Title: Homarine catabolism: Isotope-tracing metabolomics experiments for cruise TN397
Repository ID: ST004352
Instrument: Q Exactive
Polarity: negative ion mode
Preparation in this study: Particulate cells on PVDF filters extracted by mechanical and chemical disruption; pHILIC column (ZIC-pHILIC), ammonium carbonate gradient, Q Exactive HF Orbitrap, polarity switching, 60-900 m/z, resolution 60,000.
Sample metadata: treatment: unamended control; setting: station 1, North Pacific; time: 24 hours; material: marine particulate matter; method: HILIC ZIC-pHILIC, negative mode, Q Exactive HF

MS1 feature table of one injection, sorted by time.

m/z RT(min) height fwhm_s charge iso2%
61.0367 1.66 8.6e4 11 - -
114.0551 1.66 5.3e4 15 - -
383.8815 1.67 1.1e5 6 - -
169.8767 1.67 8.5e4 6 - -
167.8770 1.67 8.3e4 6 - -
95.0492 1.67 5.1e4 6 - -
143.0705 1.67 4.3e4 20 - -
242.1763 1.69 3.6e5 8 - -
392.8469 1.69 1.2e5 6 - -
153.0914 1.69 7.8e4 11 - -
176.8429 1.70 1.5e5 6 - -
185.0273 1.70 1.4e5 6 - -
381.8821 1.70 1.3e5 5 - -
61.0042 1.70 1.2e5 15 - -
180.8397 1.70 9.7e4 6 - -
390.8480 1.70 9.4e4 4 - -
89.0417 1.70 8.2e4 7 - -
253.0720 1.70 6.8e4 8 - -
176.9059 1.70 5.2e4 5 - -
135.0667 1.72 2.9e5 29 - -
273.0986 1.72 2.4e5 8 - -
329.1247 1.72 1.9e5 7 - -
333.1197 1.72 1.8e5 8 - -
117.0197 1.72 1.4e5 11 - -
178.8428 1.72 1.4e5 6 - -
111.0078 1.72 1.2e5 6 - -
145.0863 1.72 8.9e4 6 - -
493.1934 1.72 8.7e4 7 - -
137.0541 1.72 6.5e4 44 - -
152.0823 1.72 6.2e4 23 - -
120.0433 1.72 5.0e4 6 - -
199.0977 1.72 4.9e4 6 - -
182.0467 1.72 4.7e4 7 - -
207.0119 1.73 4.4e5 5 1 -
154.0614 1.73 6.7e4 27 - -
85.0032 1.73 4.1e4 10 - -
241.0720 1.75 1.8e5 15 - -
213.9637 1.75 1.8e5 4 - -
347.1353 1.75 1.6e5 15 - -
112.9846 1.75 1.4e5 5 - -
271.0828 1.75 1.3e5 15 - -
171.1021 1.75 1.1e5 27 - -
151.0393 1.75 1.1e5 14 - -
129.0185 1.75 6.9e4 5 - -
248.7665 1.75 6.8e4 11 - -
293.1765 1.75 6.4e4 26 - -
155.0706 1.75 4.1e4 7 - -
227.0925 1.76 2.0e5 21 - -
300.1821 1.76 1.4e5 9 - -
147.0839 1.76 7.8e4 7 - -
336.3279 1.76 7.5e4 23 - -
126.0664 1.76 6.3e4 35 - -
148.0702 1.76 6.2e4 14 - -
251.1053 1.76 5.5e4 7 - -
180.0775 1.76 5.1e4 13 - -
185.9492 1.76 4.8e4 9 - -
238.1280 1.76 4.6e4 5 - -
228.0697 1.76 3.9e4 5 - -
61.0270 1.78 8.8e4 12 - -
317.1250 1.78 5.8e4 9 - -
103.0291 1.78 4.6e4 5 - -
160.0837 1.79 9.0e4 11 - -
229.0845 1.79 7.2e4 25 - -
149.0713 1.79 6.7e4 8 - -
158.0353 1.79 5.8e4 8 - -
222.9701 1.79 5.4e4 14 - -
125.0539 1.79 4.0e4 7 - -
215.0930 1.81 8.8e4 11 - -
228.1607 1.81 6.8e4 4 - -
375.1303 1.82 1.0e5 9 - -
172.0703 1.84 6.4e4 15 - -
224.9850 1.85 2.9e5 5 - -
162.0778 1.85 2.9e5 70 - -
199.0068 1.85 1.9e5 6 - -
389.1459 1.85 1.4e5 12 - -
127.0391 1.85 9.3e4 12 - -
361.1146 1.85 5.7e4 16 - -
473.2834 1.85 5.6e4 5 - -
162.0303 1.85 4.4e4 10 - -
465.1982 1.87 4.3e5 11 1 -
121.0398 1.87 3.6e5 63 - -
137.0236 1.87 2.1e5 5 - -
92.0324 1.87 1.9e5 65 - -
80.0243 1.87 1.4e5 17 - -
179.0345 1.87 1.0e5 10 - -
185.0462 1.87 7.1e4 9 - -
225.0770 1.87 5.1e4 15 - -
229.0720 1.87 4.3e4 7 - -
149.0600 1.88 3.3e5 6 - -
129.0548 1.88 2.5e5 6 - -
180.0332 1.88 1.4e5 5 - -
217.0721 1.88 8.2e4 6 - -
211.0976 1.88 7.4e4 7 - -
183.1022 1.88 6.7e4 5 - -
168.0772 1.88 4.6e4 5 - -
239.1132 1.88 4.2e4 14 - -
121.0591 1.90 1.3e5 33 - -
134.0589 1.90 1.1e5 47 - -
96.0444 1.90 7.9e4 51 - -
164.0572 1.90 7.7e4 9 - -
107.0491 1.90 7.7e4 19 - -
97.0284 1.90 7.6e4 12 - -
187.0814 1.90 6.9e4 5 - -
61.0091 1.90 6.3e4 24 - -
113.0234 1.90 6.1e4 16 - -
242.1046 1.90 5.0e4 4 - -
77.0133 1.90 4.2e4 5 - -
116.0244 1.91 3.6e5 74 - -
107.0369 1.91 2.2e5 67 - -
163.0394 1.91 1.9e5 7 - -
93.0277 1.91 1.0e5 38 - -
201.0891 1.91 9.1e4 37 - -
189.0890 1.91 8.1e4 13 - -
179.0935 1.91 6.6e4 16 - -
107.0604 1.91 5.7e4 40 - -
224.0941 1.91 5.6e4 31 - -
170.0717 1.91 5.5e4 11 - -
252.1006 1.91 5.4e4 11 - -
182.0470 1.91 5.0e4 4 - -
108.0275 1.91 4.7e4 10 - -
117.0912 1.91 4.6e4 11 - -
177.0413 1.91 4.5e4 11 - -
198.0783 1.93 2.5e5 51 - -
117.0198 1.93 1.6e5 11 - -
61.0268 1.93 1.1e5 23 - -
165.0187 1.93 9.6e4 10 - -
170.0466 1.93 7.4e4 34 - -
351.1034 1.93 5.5e4 11 - -
151.0699 1.93 4.1e4 8 - -
171.0116 1.94 3.6e5 5 - -
305.1247 1.94 1.9e5 9 - -
133.0591 1.94 1.7e5 37 - -
141.0185 1.94 1.6e5 6 - -
199.0736 1.94 1.3e5 11 - -
196.0626 1.94 1.3e5 35 - -
138.0188 1.94 1.1e5 24 - -
205.0729 1.94 7.8e4 20 - -
96.0193 1.94 7.7e4 54 - -
157.0863 1.94 6.5e4 24 - -
123.5950 1.94 4.2e4 10 - -
93.0083 1.96 4.6e5 74 - -
104.0244 1.96 1.9e5 51 - -
61.0430 1.96 5.9e4 13 - -
65.9974 1.97 4.4e5 47 - -
215.0561 1.97 2.3e5 9 - -
117.0448 1.97 1.1e5 36 - -
119.0435 1.97 5.9e4 13 - -
131.0606 1.97 5.4e4 14 - -
181.0511 1.97 5.3e4 18 - -
113.0599 1.97 5.1e4 5 - -
106.0602 1.97 4.3e4 8 - -
61.0017 1.99 2.3e5 7 - -
210.0784 1.99 1.3e5 35 - -
111.0442 1.99 9.9e4 13 - -
116.0343 1.99 7.0e4 33 - -
419.1566 1.99 5.8e4 13 - -
227.1255 1.99 4.6e4 24 - -
131.0705 2.00 1.7e5 5 - -
373.0818 2.00 1.0e5 10 - -
131.0435 2.00 7.9e4 43 - -
173.0574 2.00 4.6e4 5 - -
67.0289 2.02 4.1e5 63 - -
73.0158 2.02 1.8e5 28 - -
79.0290 2.02 1.3e5 52 - -
291.1092 2.02 8.7e4 12 - -
297.0290 2.04 9.6e4 8 - -
120.0081 2.04 8.9e4 5 - -
85.0032 2.04 7.0e4 13 - -
80.0107 2.04 4.3e4 9 - -
245.1034 2.05 1.6e5 10 - -
61.0046 2.05 1.5e5 4 - -
178.0730 2.05 9.3e4 18 - -
61.0106 2.07 8.0e4 11 - -
160.0702 2.08 5.8e4 30 - -
119.0435 2.08 5.6e4 20 - -
167.0347 2.08 4.9e4 11 - -
239.1133 2.08 4.7e4 7 - -
229.0721 2.08 4.4e4 8 - -
363.1303 2.10 4.6e5 8 1 -
99.0189 2.10 3.5e5 67 - -
183.0670 2.10 1.4e5 42 - -
284.2681 2.10 1.2e5 36 - -
172.0510 2.10 9.0e4 10 - -
214.0802 2.10 7.8e4 20 - -
100.9982 2.10 6.4e4 7 - -
129.0450 2.10 5.4e4 21 - -
173.0827 2.11 3.2e5 67 - -
158.0465 2.11 1.8e5 35 - -
187.0734 2.11 1.4e5 10 - -
122.0714 2.11 1.3e5 21 - -
126.0300 2.11 9.2e4 55 - -
189.0891 2.11 8.5e4 5 - -
82.9598 2.11 8.0e4 91 - -
149.0542 2.11 7.8e4 28 - -
226.0736 2.11 5.4e4 21 - -
182.0469 2.11 5.2e4 14 - -
96.0556 2.13 4.6e5 66 - -
172.0623 2.13 3.6e5 65 - -
146.0716 2.13 3.6e5 66 - -
144.0559 2.13 3.4e5 49 - -
